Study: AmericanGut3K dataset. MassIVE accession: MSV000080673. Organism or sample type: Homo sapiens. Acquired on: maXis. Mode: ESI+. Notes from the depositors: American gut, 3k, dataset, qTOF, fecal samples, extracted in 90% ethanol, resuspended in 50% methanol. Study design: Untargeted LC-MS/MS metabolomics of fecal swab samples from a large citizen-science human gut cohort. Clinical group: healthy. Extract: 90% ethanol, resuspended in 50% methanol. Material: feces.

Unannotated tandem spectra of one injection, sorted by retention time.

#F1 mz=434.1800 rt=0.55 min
mz=82.0672 int=475
mz=127.0939 int=475
mz=132.9968 int=475
mz=144.0851 int=540
mz=158.0101 int=475
mz=169.0988 int=917
mz=183.1330 int=622
mz=219.0947 int=508
mz=241.1767 int=475
mz=244.9953 int=524
mz=257.2020 int=442
mz=277.0792 int=491
mz=287.0943 int=442
mz=288.0010 int=508
mz=289.1730 int=917
mz=294.1133 int=458
mz=305.1502 int=442
mz=314.1015 int=475
mz=358.9576 int=508
mz=370.4357 int=589
mz=377.1909 int=557
mz=386.1417 int=491
mz=390.0855 int=508
mz=392.1148 int=573
mz=392.1792 int=999
mz=406.1967 int=491
mz=408.9895 int=475
mz=432.2108 int=508

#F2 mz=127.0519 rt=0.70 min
mz=84.0467 int=92
mz=84.0824 int=69
mz=84.9551 int=123
mz=86.9498 int=49
mz=102.9693 int=63
mz=116.9724 int=52
mz=124.9301 int=149
mz=127.0500 int=999

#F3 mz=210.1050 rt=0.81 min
mz=77.0552 int=78
mz=87.0450 int=351
mz=89.0452 int=92
mz=99.0466 int=109
mz=103.0402 int=780
mz=103.0771 int=181
mz=104.0409 int=144
mz=107.0731 int=121
mz=114.0859 int=49
mz=117.0947 int=98
mz=125.9859 int=107
mz=133.0856 int=130
mz=149.0152 int=78
mz=154.0897 int=89
mz=163.0982 int=999
mz=164.0811 int=58
mz=165.0737 int=78
mz=168.9130 int=55
mz=175.1337 int=83
mz=183.1471 int=86
mz=191.0934 int=343
mz=192.1347 int=72
mz=194.0915 int=78
mz=210.1086 int=167

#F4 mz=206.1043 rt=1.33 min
mz=111.0753 int=89
mz=117.0560 int=55
mz=119.0662 int=63
mz=123.9644 int=52
mz=130.0592 int=75
mz=132.0846 int=66
mz=133.0873 int=75
mz=135.0767 int=72
mz=142.0611 int=112
mz=143.0736 int=78
mz=144.0795 int=239
mz=146.0627 int=616
mz=146.1421 int=121
mz=159.0899 int=242
mz=161.0156 int=78
mz=167.0934 int=69
mz=170.0664 int=153
mz=187.9115 int=63
mz=188.0275 int=55
mz=188.0725 int=999
mz=189.0688 int=86
mz=196.9754 int=83
mz=202.9809 int=58

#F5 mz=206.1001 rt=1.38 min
mz=97.0288 int=35
mz=117.0617 int=35
mz=118.0671 int=119
mz=127.0525 int=22
mz=130.0638 int=86
mz=132.0813 int=31
mz=142.0689 int=32
mz=143.0723 int=35
mz=144.0805 int=184
mz=145.0866 int=57
mz=146.0608 int=383
mz=147.0679 int=32
mz=149.1332 int=40
mz=159.0916 int=81
mz=160.0784 int=21
mz=170.0591 int=61
mz=171.0558 int=29
mz=179.0595 int=39
mz=182.9878 int=41
mz=186.9904 int=61
mz=188.0713 int=999
mz=188.9611 int=19
mz=189.0734 int=65
mz=206.1004 int=45

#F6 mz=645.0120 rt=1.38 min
mz=324.9844 int=454
mz=347.1548 int=490
mz=400.8580 int=363
mz=404.8434 int=563
mz=410.8445 int=436
mz=411.0660 int=363
mz=420.9610 int=563
mz=440.7839 int=400
mz=454.7265 int=382
mz=466.9184 int=418
mz=533.2150 int=545
mz=545.1692 int=363
mz=552.4944 int=472
mz=566.5295 int=363
mz=578.7455 int=400
mz=581.2451 int=363
mz=615.7466 int=581
mz=626.5117 int=509
mz=639.8760 int=345
mz=645.0148 int=999

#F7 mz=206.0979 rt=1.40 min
mz=117.0590 int=31
mz=118.0443 int=30
mz=118.0628 int=70
mz=128.0740 int=41
mz=132.0836 int=192
mz=140.0494 int=40
mz=142.0663 int=46
mz=144.0815 int=78
mz=145.0856 int=41
mz=146.0591 int=662
mz=146.9674 int=37
mz=147.0625 int=74
mz=149.1279 int=34
mz=159.0248 int=26
mz=159.0908 int=86
mz=160.0926 int=41
mz=170.0602 int=35
mz=171.0639 int=40
mz=173.0306 int=44
mz=188.0716 int=999
mz=189.0690 int=126
mz=206.0998 int=48

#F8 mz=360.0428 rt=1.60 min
mz=107.0487 int=321
mz=154.0871 int=883
mz=154.1072 int=285
mz=155.0830 int=267
mz=172.0986 int=999
mz=173.0560 int=267
mz=173.1026 int=624
mz=184.0747 int=285
mz=248.1624 int=303
mz=281.1076 int=250
mz=286.1726 int=348
mz=286.9518 int=321
mz=289.9389 int=330
mz=300.9900 int=339
mz=319.0045 int=143
mz=320.1070 int=232
mz=339.0117 int=312
mz=342.1963 int=214
mz=346.0354 int=232
mz=348.3610 int=143
mz=358.1385 int=143
mz=358.1902 int=223

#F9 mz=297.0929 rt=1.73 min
mz=75.0195 int=63
mz=89.0630 int=42
mz=100.9897 int=42
mz=124.9958 int=54
mz=133.0869 int=58
mz=136.0761 int=38
mz=145.1263 int=44
mz=164.0891 int=40
mz=164.1146 int=73
mz=166.0859 int=45
mz=185.0712 int=37
mz=186.0480 int=68
mz=193.0516 int=63
mz=194.0792 int=49
mz=202.8697 int=45
mz=220.1443 int=44
mz=231.1098 int=58
mz=232.0676 int=37
mz=257.1091 int=70
mz=261.1722 int=52
mz=267.9915 int=49
mz=268.0527 int=65
mz=274.9660 int=42
mz=277.1202 int=40
mz=279.1883 int=44
mz=281.0542 int=37
mz=297.0919 int=999

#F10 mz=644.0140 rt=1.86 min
mz=226.9543 int=62
mz=248.1115 int=115
mz=252.9534 int=89
mz=256.0991 int=62
mz=279.8869 int=72
mz=291.9528 int=79
mz=349.0658 int=79
mz=358.9568 int=72
mz=360.8947 int=69
mz=427.5112 int=102
mz=456.1623 int=79
mz=470.1861 int=72
mz=515.9710 int=72
mz=526.9752 int=66
mz=534.3622 int=122
mz=541.1880 int=118
mz=548.1342 int=99
mz=551.9711 int=79
mz=555.1379 int=92
mz=579.1395 int=69
mz=580.4365 int=128
mz=593.0417 int=66
mz=602.0305 int=155
mz=603.0361 int=62
mz=617.1818 int=76
mz=641.0089 int=115
mz=641.7402 int=72
mz=644.0075 int=999

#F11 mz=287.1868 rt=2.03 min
mz=84.0429 int=153
mz=90.9784 int=120
mz=93.0712 int=72
mz=124.0831 int=85
mz=126.0924 int=176
mz=127.0885 int=114
mz=154.0857 int=677
mz=155.0720 int=59
mz=155.0872 int=72
mz=170.0487 int=107
mz=171.1129 int=176
mz=172.0949 int=426
mz=175.1192 int=81
mz=175.9681 int=72
mz=194.1324 int=78
mz=195.0709 int=94
mz=196.1432 int=137
mz=198.0984 int=78
mz=203.1062 int=78
mz=211.0202 int=81
mz=224.8977 int=75
mz=229.1666 int=156
mz=244.1651 int=62
mz=252.1374 int=85
mz=257.1864 int=91
mz=258.9138 int=94
mz=270.1671 int=111
mz=287.1863 int=999

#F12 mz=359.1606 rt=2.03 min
mz=113.1106 int=105
mz=126.0570 int=113
mz=129.0740 int=102
mz=132.1012 int=131
mz=144.9561 int=87
mz=158.0607 int=517
mz=159.0314 int=105
mz=164.0741 int=90
mz=168.0141 int=105
mz=172.0609 int=73
mz=174.1035 int=99
mz=205.0988 int=107
mz=213.1203 int=78
mz=223.0672 int=102
mz=224.9445 int=90
mz=233.0938 int=473
mz=248.9018 int=78
mz=250.9416 int=81
mz=253.0985 int=81
mz=260.0460 int=102
mz=269.1568 int=105
mz=288.1958 int=102
mz=294.9653 int=81
mz=309.1332 int=73
mz=328.0003 int=81
mz=340.1765 int=78
mz=341.1521 int=116
mz=359.1555 int=999

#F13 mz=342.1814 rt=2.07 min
mz=81.0706 int=155
mz=142.0636 int=175
mz=154.0895 int=49
mz=165.0479 int=51
mz=171.0925 int=789
mz=172.0960 int=88
mz=182.0827 int=51
mz=199.0834 int=55
mz=200.0946 int=62
mz=216.1124 int=248
mz=217.1444 int=58
mz=223.1008 int=47
mz=258.1561 int=69
mz=261.1350 int=57
mz=279.9948 int=55
mz=290.0332 int=49
mz=295.1364 int=58
mz=297.1630 int=372
mz=298.1697 int=85
mz=322.1570 int=49
mz=323.0291 int=60
mz=325.1574 int=423
mz=326.1499 int=84
mz=327.0858 int=51
mz=327.1612 int=57
mz=331.2189 int=58
mz=332.2259 int=55
mz=342.1837 int=999

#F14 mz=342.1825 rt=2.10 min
mz=103.0376 int=55
mz=115.0590 int=63
mz=155.0769 int=65
mz=163.0968 int=49
mz=167.0670 int=55
mz=171.0928 int=464
mz=172.0802 int=95
mz=193.9759 int=56
mz=199.0863 int=95
mz=210.1227 int=58
mz=213.0847 int=81
mz=216.1131 int=144
mz=224.0687 int=60
mz=252.0954 int=53
mz=255.0949 int=106
mz=273.0213 int=83
mz=285.1628 int=58
mz=294.0101 int=55
mz=297.1295 int=72
mz=297.1625 int=382
mz=298.1599 int=121
mz=313.0692 int=55
mz=315.1733 int=56
mz=325.1561 int=654
mz=326.1607 int=164
mz=327.1708 int=88
mz=327.1970 int=84
mz=342.1800 int=999

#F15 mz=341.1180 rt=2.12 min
mz=115.0553 int=56
mz=129.1039 int=53
mz=138.1133 int=63
mz=146.1273 int=74
mz=155.0143 int=67
mz=171.0901 int=202
mz=172.0866 int=63
mz=179.0489 int=67
mz=190.9840 int=72
mz=193.0729 int=72
mz=195.0605 int=53
mz=197.1127 int=53
mz=199.0849 int=109
mz=201.1240 int=70
mz=203.0988 int=81
mz=216.1112 int=121
mz=221.0354 int=67
mz=234.0116 int=90
mz=250.1531 int=86
mz=267.0517 int=107
mz=280.0638 int=83
mz=297.1609 int=188
mz=299.0215 int=65
mz=313.0991 int=60
mz=325.1524 int=134
mz=325.1956 int=58
mz=327.1956 int=63
mz=341.1189 int=999

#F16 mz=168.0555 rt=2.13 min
mz=84.9599 int=62
mz=104.0296 int=19
mz=109.0634 int=14
mz=126.0443 int=197
mz=132.0463 int=28
mz=133.0132 int=23
mz=135.0531 int=34
mz=135.9480 int=10
mz=139.0525 int=131
mz=139.9816 int=17
mz=144.0018 int=19
mz=144.9877 int=10
mz=146.0412 int=13
mz=148.0580 int=162
mz=149.0622 int=30
mz=150.0540 int=13
mz=150.0887 int=18
mz=155.0473 int=22
mz=158.9763 int=21
mz=162.0080 int=28
mz=162.9993 int=29
mz=163.0787 int=15
mz=168.0544 int=999

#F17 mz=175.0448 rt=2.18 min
mz=100.0296 int=13
mz=100.9903 int=10
mz=107.0178 int=36
mz=114.9738 int=17
mz=115.0089 int=23
mz=118.9993 int=11
mz=120.0252 int=20
mz=126.0429 int=77
mz=133.0331 int=73
mz=135.0528 int=29
mz=135.1448 int=7
mz=136.0196 int=13
mz=142.0395 int=35
mz=145.0350 int=10
mz=146.0424 int=289
mz=150.9951 int=8
mz=155.0482 int=229
mz=159.0233 int=8
mz=160.0392 int=8
mz=161.0475 int=18
mz=164.9830 int=9
mz=175.0446 int=999

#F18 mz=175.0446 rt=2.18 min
mz=95.0256 int=14
mz=100.9936 int=14
mz=103.0360 int=22
mz=113.0401 int=17
mz=117.0378 int=17
mz=119.0000 int=14
mz=126.0436 int=42
mz=132.9692 int=11
mz=133.0318 int=71
mz=134.0188 int=14
mz=145.9055 int=11
mz=146.0417 int=248
mz=149.1878 int=23
mz=151.0284 int=15
mz=155.0481 int=224
mz=161.0439 int=15
mz=169.0090 int=21
mz=172.8896 int=8
mz=172.9886 int=14
mz=175.0457 int=999

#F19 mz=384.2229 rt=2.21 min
mz=86.0993 int=123
mz=88.0766 int=96
mz=103.0376 int=99
mz=172.1040 int=88
mz=195.1370 int=79
mz=199.0876 int=79
mz=201.0808 int=99
mz=209.1545 int=99
mz=217.1548 int=82
mz=224.0723 int=91
mz=233.0459 int=79
mz=234.1344 int=149
mz=238.0373 int=85
mz=240.1715 int=82
mz=241.0148 int=120
mz=257.0631 int=105
mz=298.0170 int=131
mz=301.0049 int=88
mz=304.1584 int=102
mz=310.1778 int=111
mz=323.0500 int=76
mz=333.0302 int=169
mz=337.0179 int=93
mz=338.2212 int=120
mz=351.0369 int=213
mz=363.2178 int=99
mz=367.1962 int=76
mz=384.2257 int=999

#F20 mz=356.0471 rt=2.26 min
mz=87.0436 int=97
mz=89.0567 int=118
mz=148.0785 int=118
mz=177.0754 int=82
mz=197.1169 int=88
mz=199.1025 int=94
mz=203.0341 int=88
mz=209.0922 int=94
mz=219.0101 int=103
mz=229.0783 int=106
mz=251.0409 int=85
mz=257.0377 int=97
mz=265.1354 int=103
mz=279.0763 int=88
mz=285.1077 int=82
mz=296.9630 int=97
mz=306.0210 int=94
mz=315.0187 int=263
mz=330.9921 int=215
mz=332.9868 int=191
mz=333.0324 int=999
mz=334.0122 int=103
mz=335.0184 int=97
mz=348.9971 int=109
mz=350.0281 int=151
mz=351.0418 int=179
mz=352.0485 int=142
mz=356.0449 int=121

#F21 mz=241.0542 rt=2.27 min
mz=108.0566 int=55
mz=115.0531 int=96
mz=117.0725 int=133
mz=121.0347 int=63
mz=128.0623 int=102
mz=129.1007 int=55
mz=137.0258 int=68
mz=141.0718 int=199
mz=142.0771 int=753
mz=143.0889 int=253
mz=150.0117 int=55
mz=150.0350 int=87
mz=155.0534 int=55
mz=159.0785 int=87
mz=161.0958 int=231
mz=169.0782 int=72
mz=170.9682 int=55
mz=171.0101 int=144
mz=184.9849 int=157
mz=185.0280 int=166
mz=187.0872 int=257
mz=195.1054 int=63
mz=205.0919 int=102
mz=205.1298 int=74
mz=223.0435 int=578
mz=224.0459 int=105
mz=239.0865 int=94
mz=241.0540 int=999

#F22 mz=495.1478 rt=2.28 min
mz=127.0538 int=89
mz=129.1071 int=97
mz=132.0736 int=77
mz=171.1176 int=72
mz=177.0131 int=62
mz=195.0156 int=60
mz=215.1304 int=58
mz=236.9944 int=60
mz=241.1045 int=62
mz=251.1489 int=72
mz=285.0285 int=74
mz=288.1432 int=83
mz=296.1521 int=64
mz=306.1017 int=70
mz=357.8235 int=58
mz=361.0120 int=70
mz=366.2130 int=62
mz=367.1810 int=99
mz=371.1583 int=64
mz=375.1946 int=155
mz=401.1417 int=74
mz=410.6769 int=58
mz=450.2401 int=68
mz=487.1393 int=70
mz=492.9818 int=68
mz=493.2341 int=178
mz=493.2812 int=74
mz=495.1515 int=999

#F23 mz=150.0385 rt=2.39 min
mz=74.9267 int=84
mz=89.0624 int=50
mz=100.0241 int=58
mz=109.0092 int=129
mz=122.0197 int=63
mz=132.0059 int=61
mz=135.0128 int=61
mz=136.0176 int=61
mz=150.0360 int=999

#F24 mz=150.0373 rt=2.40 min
mz=79.0546 int=72
mz=80.9903 int=61
mz=91.0466 int=61
mz=110.0148 int=70
mz=116.0482 int=47
mz=121.0272 int=101
mz=122.0648 int=90
mz=133.0079 int=59
mz=135.0152 int=99
mz=136.9336 int=45
mz=140.0316 int=61
mz=150.0378 int=999

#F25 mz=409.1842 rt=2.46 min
mz=349.1837 int=139
mz=350.1859 int=20
mz=407.1891 int=999

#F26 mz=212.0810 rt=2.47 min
mz=89.0595 int=14
mz=103.0399 int=19
mz=106.0455 int=15
mz=112.9913 int=11
mz=126.0104 int=12
mz=126.0426 int=99
mz=131.0547 int=15
mz=139.0512 int=132
mz=143.9941 int=29
mz=145.0168 int=17
mz=146.0229 int=12
mz=148.0561 int=91
mz=155.0450 int=35
mz=161.0660 int=215
mz=161.1840 int=19
mz=162.0640 int=20
mz=163.0368 int=18
mz=168.0576 int=28
mz=174.0735 int=52
mz=177.0589 int=26
mz=183.0793 int=371
mz=184.0823 int=16
mz=190.0689 int=62
mz=195.0533 int=36
mz=207.0551 int=46
mz=209.0558 int=15
mz=210.0954 int=27
mz=212.0821 int=999

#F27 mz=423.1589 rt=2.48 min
mz=109.0639 int=11
mz=143.0001 int=12
mz=145.0186 int=11
mz=163.0291 int=37
mz=181.0397 int=22
mz=189.0487 int=32
mz=207.0558 int=20
mz=221.0709 int=10
mz=225.0590 int=19
mz=233.0744 int=23
mz=251.0791 int=56
mz=252.0875 int=19
mz=277.0949 int=23
mz=291.1133 int=20
mz=305.1593 int=15
mz=309.0748 int=10
mz=321.1254 int=44
mz=335.1412 int=18
mz=336.1299 int=17
mz=363.1631 int=199
mz=364.1664 int=18
mz=365.0722 int=10
mz=365.1536 int=21
mz=367.1708 int=14
mz=390.2549 int=16
mz=391.0752 int=12
mz=421.1678 int=668
mz=423.1578 int=999

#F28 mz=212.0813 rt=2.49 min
mz=84.9588 int=20
mz=104.0297 int=18
mz=113.1404 int=20
mz=117.0364 int=29
mz=126.0462 int=97
mz=126.1541 int=20
mz=128.1336 int=19
mz=129.0455 int=22
mz=139.0528 int=88
mz=146.0415 int=28
mz=147.0567 int=23
mz=148.0582 int=125
mz=150.0637 int=20
mz=152.0575 int=34
mz=161.0145 int=19
mz=161.0649 int=330
mz=163.0265 int=26
mz=168.0549 int=21
mz=174.0755 int=28
mz=177.0320 int=25
mz=181.0400 int=20
mz=183.0782 int=392
mz=184.0768 int=24
mz=185.0669 int=22
mz=190.0710 int=42
mz=202.9193 int=18
mz=207.0536 int=56
mz=212.0815 int=999

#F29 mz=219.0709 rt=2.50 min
mz=100.0272 int=16
mz=103.0374 int=17
mz=117.0393 int=23
mz=120.0297 int=15
mz=120.0613 int=12
mz=126.0444 int=42
mz=133.0289 int=31
mz=135.0501 int=17
mz=139.0526 int=99
mz=140.0519 int=22
mz=142.0477 int=12
mz=146.0407 int=124
mz=146.1588 int=13
mz=148.0555 int=84
mz=149.0592 int=21
mz=152.0603 int=25
mz=155.0481 int=80
mz=161.0652 int=90
mz=163.0282 int=21
mz=167.9562 int=12
mz=168.0549 int=264
mz=177.0612 int=13
mz=181.0611 int=91
mz=189.8179 int=16
mz=190.0689 int=359
mz=191.0705 int=27
mz=196.0660 int=11
mz=219.0709 int=999

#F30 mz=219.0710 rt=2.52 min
mz=88.9935 int=12
mz=115.0052 int=9
mz=116.0129 int=9
mz=117.0354 int=10
mz=126.0433 int=49
mz=139.0517 int=67
mz=145.0161 int=16
mz=146.0444 int=91
mz=155.0485 int=76
mz=158.9829 int=12
mz=159.0473 int=18
mz=161.0662 int=155
mz=162.0684 int=19
mz=163.0287 int=22
mz=168.0553 int=288
mz=169.0026 int=9
mz=170.0472 int=10
mz=174.1021 int=22
mz=177.0576 int=21
mz=181.0616 int=68
mz=190.0437 int=17
mz=190.0679 int=410
mz=191.0677 int=15
mz=195.0145 int=9
mz=195.0531 int=21
mz=203.0247 int=9
mz=207.0561 int=16
mz=219.0716 int=999

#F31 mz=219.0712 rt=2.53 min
mz=109.1111 int=15
mz=126.0451 int=34
mz=139.0522 int=90
mz=140.0559 int=13
mz=142.0353 int=26
mz=142.0576 int=15
mz=145.0143 int=15
mz=146.0413 int=69
mz=148.0093 int=16
mz=148.0569 int=37
mz=151.0275 int=28
mz=155.0222 int=13
mz=155.0463 int=59
mz=159.0487 int=41
mz=161.0664 int=87
mz=162.0675 int=26
mz=168.0547 int=140
mz=174.1002 int=53
mz=177.0486 int=19
mz=181.0627 int=26
mz=188.0546 int=15
mz=190.0435 int=19
mz=190.0691 int=272
mz=191.0664 int=15
mz=195.0538 int=24
mz=200.1449 int=13
mz=207.0512 int=20
mz=219.0702 int=999

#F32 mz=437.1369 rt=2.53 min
mz=133.0164 int=12
mz=163.0257 int=24
mz=177.0438 int=16
mz=195.0563 int=22
mz=200.1429 int=11
mz=207.0511 int=27
mz=221.0705 int=55
mz=231.1078 int=13
mz=233.0681 int=21
mz=247.0502 int=20
mz=247.0871 int=15
mz=251.0809 int=32
mz=265.0692 int=12
mz=265.0963 int=31
mz=268.0948 int=11
mz=277.0979 int=19
mz=291.1039 int=32
mz=335.0978 int=14
mz=375.1838 int=11
mz=379.1294 int=112
mz=380.1363 int=11
mz=392.1328 int=11
mz=393.0779 int=14
mz=393.1435 int=27
mz=394.1463 int=19
mz=435.1513 int=15
mz=435.2169 int=50
mz=437.1356 int=999

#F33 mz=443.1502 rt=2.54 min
mz=133.0923 int=14
mz=146.0975 int=14
mz=147.0066 int=14
mz=157.1324 int=14
mz=169.1391 int=17
mz=199.1793 int=14
mz=207.0982 int=31
mz=228.1107 int=14
mz=229.1595 int=31
mz=233.0621 int=14
mz=243.1240 int=29
mz=253.1300 int=16
mz=279.0874 int=14
mz=280.1371 int=16
mz=283.1099 int=22
mz=291.0210 int=14
mz=299.1544 int=17
mz=317.1613 int=28
mz=330.2095 int=22
mz=385.1436 int=206
mz=386.1488 int=40
mz=398.1567 int=15
mz=403.9699 int=18
mz=423.1468 int=59
mz=425.1459 int=15
mz=441.1368 int=22
mz=441.1750 int=15
mz=443.1501 int=999

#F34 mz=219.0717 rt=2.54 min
mz=91.0273 int=38
mz=98.0130 int=34
mz=100.0263 int=45
mz=115.0075 int=34
mz=117.0413 int=57
mz=120.0279 int=40
mz=126.0397 int=34
mz=130.0466 int=45
mz=133.0186 int=65
mz=135.0447 int=36
mz=139.0535 int=126
mz=145.0186 int=33
mz=146.0447 int=115
mz=148.0590 int=41
mz=149.0093 int=39
mz=152.0608 int=38
mz=152.1296 int=34
mz=155.0450 int=85
mz=157.1723 int=38
mz=161.0666 int=281
mz=168.0545 int=441
mz=174.1055 int=122
mz=177.0588 int=114
mz=181.0618 int=36
mz=190.0679 int=466
mz=195.0580 int=80
mz=200.0202 int=35
mz=219.0713 int=999

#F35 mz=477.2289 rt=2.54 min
mz=89.0591 int=111
mz=108.9568 int=82
mz=112.0502 int=99
mz=121.0659 int=90
mz=133.0860 int=184
mz=140.1154 int=87
mz=151.0988 int=84
mz=182.0828 int=111
mz=189.0899 int=87
mz=201.0973 int=87
mz=214.0820 int=84
mz=216.0414 int=84
mz=233.0245 int=96
mz=241.1463 int=87
mz=243.1313 int=108
mz=244.1724 int=198
mz=267.7774 int=84
mz=272.9930 int=105
mz=301.1352 int=87
mz=327.2216 int=102
mz=345.1111 int=96
mz=355.1764 int=90
mz=372.0273 int=96
mz=373.1528 int=143
mz=377.2687 int=102
mz=391.8026 int=119
mz=395.2253 int=102
mz=477.2322 int=999

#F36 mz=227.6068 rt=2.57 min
mz=80.0558 int=205
mz=86.0865 int=146
mz=89.0582 int=151
mz=114.9871 int=124
mz=117.0382 int=157
mz=126.0451 int=194
mz=126.0983 int=146
mz=139.0512 int=346
mz=142.9952 int=151
mz=145.0201 int=313
mz=151.0864 int=130
mz=158.0521 int=259
mz=161.0631 int=421
mz=162.9994 int=173
mz=163.0308 int=281
mz=165.0318 int=119
mz=172.1212 int=146
mz=174.0756 int=626
mz=181.0441 int=362
mz=181.9525 int=113
mz=183.0800 int=999
mz=185.1287 int=124
mz=187.0400 int=119
mz=189.0528 int=248
mz=205.0919 int=865
mz=207.0539 int=918
mz=210.0844 int=221
mz=219.0801 int=157

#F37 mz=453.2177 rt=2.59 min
mz=393.2098 int=133
mz=394.2148 int=25
mz=451.2154 int=999
mz=453.2202 int=48

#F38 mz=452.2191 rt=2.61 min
mz=393.2106 int=612
mz=394.2127 int=99
mz=452.2198 int=999

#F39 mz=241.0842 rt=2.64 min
mz=103.0410 int=36
mz=126.0432 int=15
mz=139.0533 int=111
mz=146.0420 int=99
mz=151.0395 int=20
mz=152.0562 int=17
mz=155.0463 int=115
mz=158.9974 int=27
mz=159.0498 int=40
mz=161.0633 int=121
mz=163.0265 int=35
mz=168.0553 int=307
mz=169.0540 int=20
mz=174.0754 int=16
mz=176.0870 int=17
mz=177.0468 int=59
mz=181.0638 int=141
mz=182.0664 int=22
mz=183.0781 int=98
mz=190.0670 int=106
mz=191.0704 int=16
mz=203.0740 int=94
mz=207.0584 int=35
mz=212.0813 int=231
mz=218.0794 int=58
mz=221.0641 int=23
mz=239.0414 int=23
mz=241.0838 int=999

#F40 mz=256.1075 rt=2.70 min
mz=115.0093 int=28
mz=139.0528 int=67
mz=145.0181 int=23
mz=146.0428 int=65
mz=148.0597 int=18
mz=155.0425 int=18
mz=156.0958 int=18
mz=159.0471 int=28
mz=161.0651 int=178
mz=163.0264 int=67
mz=168.0568 int=81
mz=174.0761 int=35
mz=175.1129 int=21
mz=177.0459 int=34
mz=181.0614 int=62
mz=183.0804 int=142
mz=189.0520 int=22
mz=190.0712 int=26
mz=195.0558 int=38
mz=196.0841 int=19
mz=205.0919 int=125
mz=207.0532 int=61
mz=221.0728 int=27
mz=225.0873 int=47
mz=227.1029 int=56
mz=233.0690 int=64
mz=251.0815 int=54
mz=256.1077 int=999

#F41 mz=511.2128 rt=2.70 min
mz=163.0251 int=11
mz=181.0392 int=12
mz=189.0408 int=15
mz=207.0549 int=19
mz=233.0688 int=21
mz=251.0798 int=49
mz=277.0976 int=17
mz=278.1027 int=11
mz=321.1211 int=13
mz=365.1486 int=12
mz=393.2090 int=62
mz=394.2138 int=17
mz=451.2162 int=141
mz=452.2145 int=36
mz=453.2234 int=14
mz=509.2213 int=999
mz=511.2110 int=754

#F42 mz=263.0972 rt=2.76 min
mz=103.0400 int=42
mz=133.0182 int=39
mz=145.0194 int=33
mz=146.0408 int=54
mz=148.0587 int=27
mz=151.0292 int=31
mz=155.0492 int=118
mz=159.0490 int=46
mz=161.0653 int=177
mz=163.0275 int=42
mz=168.0559 int=272
mz=174.0752 int=27
mz=177.0605 int=49
mz=181.0631 int=208
mz=183.0804 int=100
mz=190.0677 int=226
mz=203.0768 int=159
mz=205.0929 int=27
mz=207.0539 int=97
mz=212.0820 int=57
mz=221.0686 int=40
mz=225.0903 int=127
mz=226.0929 int=27
mz=233.0711 int=39
mz=234.0957 int=49
mz=240.0943 int=119
mz=251.0840 int=49
mz=263.0977 int=999

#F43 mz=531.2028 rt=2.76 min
mz=203.1019 int=7
mz=206.1592 int=7
mz=213.1629 int=7
mz=235.1223 int=11
mz=239.0912 int=8
mz=243.1095 int=7
mz=255.0588 int=7
mz=259.1746 int=9
mz=273.0711 int=9
mz=301.1270 int=9
mz=308.0950 int=7
mz=326.2454 int=9
mz=369.0774 int=8
mz=371.1646 int=15
mz=387.0841 int=8
mz=402.8552 int=9
mz=455.1839 int=10
mz=473.1960 int=237
mz=474.2031 int=58
mz=482.6738 int=8
mz=482.7227 int=7
mz=487.2092 int=9
mz=487.2390 int=15
mz=511.1922 int=19
mz=528.2975 int=85
mz=529.1790 int=12
mz=529.2845 int=11
mz=531.2021 int=999

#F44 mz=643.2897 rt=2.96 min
mz=83.0483 int=34
mz=92.8625 int=17
mz=98.0927 int=17
mz=103.0452 int=18
mz=105.0805 int=17
mz=123.0848 int=28
mz=127.0939 int=22
mz=177.0509 int=48
mz=177.0856 int=28
mz=228.1018 int=18
mz=233.0648 int=29
mz=265.1072 int=17
mz=303.1197 int=17
mz=345.1418 int=18
mz=499.1984 int=18
mz=500.7187 int=18
mz=524.3082 int=21
mz=525.2870 int=58
mz=526.3000 int=24
mz=583.2908 int=229
mz=584.2960 int=72
mz=585.2933 int=25
mz=638.6290 int=18
mz=641.0474 int=20
mz=641.1771 int=29
mz=641.2371 int=312
mz=641.2987 int=672
mz=643.2928 int=999

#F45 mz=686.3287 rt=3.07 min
mz=103.0392 int=21
mz=569.3146 int=195
mz=570.3194 int=59
mz=627.3202 int=697
mz=628.3246 int=187
mz=629.3260 int=47
mz=683.3774 int=31
mz=686.3293 int=999

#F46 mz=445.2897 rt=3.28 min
mz=80.0519 int=72
mz=87.0454 int=94
mz=89.0596 int=999
mz=124.0829 int=64
mz=133.0867 int=744
mz=144.0779 int=88
mz=166.0909 int=142
mz=177.1129 int=452
mz=178.1191 int=94
mz=199.1328 int=70
mz=210.1197 int=99
mz=221.1368 int=139
mz=239.1513 int=70
mz=243.1510 int=171
mz=254.1442 int=75
mz=265.1654 int=196
mz=428.2647 int=295
mz=428.7682 int=166
mz=429.2627 int=66
mz=436.7758 int=315
mz=437.2818 int=84
mz=437.7672 int=80
mz=439.2661 int=93
mz=439.7490 int=84
mz=442.2087 int=236
mz=442.7127 int=504
mz=443.2151 int=263
mz=443.7162 int=82

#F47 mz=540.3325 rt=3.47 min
mz=87.0449 int=97
mz=89.0600 int=671
mz=102.0686 int=114
mz=103.0401 int=236
mz=117.0901 int=68
mz=124.0834 int=51
mz=133.0867 int=999
mz=134.0907 int=53
mz=144.0776 int=60
mz=147.0657 int=71
mz=155.0982 int=87
mz=168.1079 int=69
mz=175.0990 int=60
mz=177.1133 int=384
mz=178.1176 int=49
mz=199.1280 int=168
mz=219.1237 int=51
mz=221.1393 int=226
mz=243.1496 int=105
mz=339.7163 int=45
mz=531.8198 int=202
mz=532.3206 int=75
mz=534.3057 int=130
mz=538.2504 int=108
mz=538.2990 int=158
mz=538.7493 int=46
mz=538.7975 int=128
mz=540.3293 int=173

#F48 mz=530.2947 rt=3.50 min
mz=80.0562 int=170
mz=87.0442 int=183
mz=89.0608 int=999
mz=102.0668 int=231
mz=103.0377 int=938
mz=103.0738 int=124
mz=124.0810 int=228
mz=131.0701 int=150
mz=133.0855 int=583
mz=146.0928 int=139
mz=147.0676 int=220
mz=177.1127 int=250
mz=183.1097 int=84
mz=191.0914 int=309
mz=199.1251 int=157
mz=205.1219 int=84
mz=207.1203 int=112
mz=228.1307 int=137
mz=235.1165 int=87
mz=237.1331 int=130
mz=239.1223 int=116
mz=265.1671 int=96
mz=272.1513 int=202
mz=327.1591 int=87
mz=336.1207 int=101
mz=380.7378 int=86
mz=481.2663 int=78
mz=527.2526 int=102

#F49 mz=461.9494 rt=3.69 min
mz=80.0546 int=134
mz=87.0433 int=128
mz=89.0610 int=839
mz=90.0650 int=50
mz=102.0675 int=230
mz=103.0402 int=218
mz=117.0920 int=52
mz=124.0804 int=362
mz=131.0692 int=61
mz=133.0857 int=999
mz=134.0882 int=54
mz=144.0782 int=70
mz=146.0423 int=52
mz=146.0930 int=121
mz=147.0644 int=96
mz=155.1010 int=387
mz=165.0716 int=73
mz=168.1064 int=96
mz=177.1135 int=521
mz=178.1232 int=46
mz=187.1494 int=48
mz=188.1040 int=62
mz=199.1252 int=134
mz=221.1379 int=173
mz=232.1331 int=91
mz=239.1453 int=74
mz=243.1508 int=46
mz=263.1658 int=56

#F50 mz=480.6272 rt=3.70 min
mz=80.0558 int=139
mz=87.0418 int=69
mz=89.0596 int=999
mz=102.0667 int=124
mz=103.0411 int=126
mz=117.0949 int=109
mz=124.0833 int=113
mz=133.0871 int=861
mz=134.0878 int=51
mz=144.0775 int=144
mz=146.0904 int=102
mz=155.1021 int=143
mz=166.0883 int=63
mz=175.0912 int=72
mz=177.1124 int=749
mz=178.1162 int=91
mz=186.1208 int=59
mz=188.1052 int=288
mz=191.7679 int=82
mz=199.1251 int=143
mz=210.1173 int=147
mz=219.1138 int=82
mz=221.1408 int=306
mz=232.1300 int=126
mz=243.1489 int=153
mz=265.1666 int=146
mz=327.2011 int=63
mz=477.5738 int=52

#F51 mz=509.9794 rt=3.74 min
mz=80.0567 int=311
mz=87.0450 int=194
mz=89.0607 int=999
mz=133.0862 int=716
mz=134.0893 int=114
mz=144.0781 int=155
mz=155.1026 int=125
mz=159.1148 int=106
mz=166.0909 int=244
mz=168.1095 int=155
mz=174.0737 int=124
mz=175.0900 int=112
mz=177.1126 int=631
mz=178.1161 int=101
mz=188.1029 int=332
mz=199.1230 int=247
mz=210.1135 int=189
mz=221.1397 int=404
mz=232.1325 int=214
mz=239.1504 int=97
mz=243.1541 int=292
mz=251.0808 int=124
mz=254.1431 int=299
mz=263.1435 int=145
mz=265.1598 int=195
mz=276.1577 int=169
mz=327.2128 int=110
mz=501.2617 int=121
